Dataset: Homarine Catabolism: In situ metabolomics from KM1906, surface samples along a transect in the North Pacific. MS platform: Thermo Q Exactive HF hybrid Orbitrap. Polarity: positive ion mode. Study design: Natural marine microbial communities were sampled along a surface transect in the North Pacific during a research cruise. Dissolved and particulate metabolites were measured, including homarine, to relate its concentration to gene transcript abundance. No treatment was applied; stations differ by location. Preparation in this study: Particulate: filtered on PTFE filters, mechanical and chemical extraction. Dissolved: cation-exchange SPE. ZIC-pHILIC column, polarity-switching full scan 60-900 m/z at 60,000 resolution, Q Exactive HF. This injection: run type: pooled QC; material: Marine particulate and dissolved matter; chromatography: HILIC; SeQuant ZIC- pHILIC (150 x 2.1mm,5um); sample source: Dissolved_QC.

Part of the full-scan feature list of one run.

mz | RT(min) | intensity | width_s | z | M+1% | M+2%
182.048 | 9.08 | 1.9e4 | 28 | - | - | -
178.986 | 9.10 | 3.0e4 | 162 | - | - | -
205.947 | 9.10 | 2.1e4 | 14 | - | - | -
357.881 | 9.10 | 1.7e4 | 5 | - | - | -
100.040 | 9.12 | 6.6e4 | 16 | - | - | -
235.081 | 9.12 | 5.9e4 | 130 | - | - | -
126.053 | 9.12 | 3.9e4 | 30 | - | - | -
256.118 | 9.12 | 2.5e4 | 14 | - | - | -
338.870 | 9.12 | 2.4e4 | 24 | - | - | -
105.034 | 9.12 | 2.2e4 | 19 | - | - | -
280.900 | 9.12 | 2.2e4 | 21 | - | - | -
88.022 | 9.12 | 2.1e4 | 11 | - | - | -
279.903 | 9.12 | 2.0e4 | 32 | - | - | -
241.004 | 9.12 | 1.8e4 | 7 | - | - | -
144.928 | 9.13 | 8.4e4 | 36 | - | - | -
478.866 | 9.13 | 4.7e4 | 32 | - | - | -
399.109 | 9.13 | 4.6e4 | 20 | - | - | -
162.929 | 9.13 | 4.4e4 | 22 | - | - | -
322.911 | 9.13 | 3.4e4 | 36 | - | - | -
78.113 | 9.13 | 2.6e4 | 5 | - | - | -
145.097 | 9.13 | 2.6e4 | 23 | - | - | -
124.112 | 9.13 | 2.5e4 | 20 | - | - | -
96.958 | 9.13 | 2.5e4 | 31 | - | - | -
416.848 | 9.13 | 2.4e4 | 19 | - | - | -
155.118 | 9.13 | 2.4e4 | 8 | - | - | -
473.113 | 9.13 | 2.3e4 | 31 | - | - | -
417.050 | 9.13 | 2.3e4 | 33 | - | - | -
162.907 | 9.13 | 2.3e4 | 18 | - | - | -
193.134 | 9.13 | 2.1e4 | 70 | - | - | -
419.047 | 9.13 | 2.0e4 | 15 | - | - | -
396.395 | 9.13 | 1.9e4 | 31 | - | - | -
247.129 | 9.13 | 1.8e4 | 14 | - | - | -
128.107 | 9.13 | 1.7e4 | 44 | - | - | -
167.079 | 9.15 | 3.8e4 | 15 | - | - | -
156.150 | 9.15 | 2.1e4 | 135 | - | - | -
227.259 | 9.15 | 2.0e4 | 16 | - | - | -
149.117 | 9.16 | 2.0e4 | 23 | - | - | -
366.373 | 9.16 | 1.8e4 | 37 | - | - | -
195.000 | 9.18 | 3.5e4 | 15 | - | - | -
76.103 | 9.19 | 6.2e4 | 19 | - | - | -
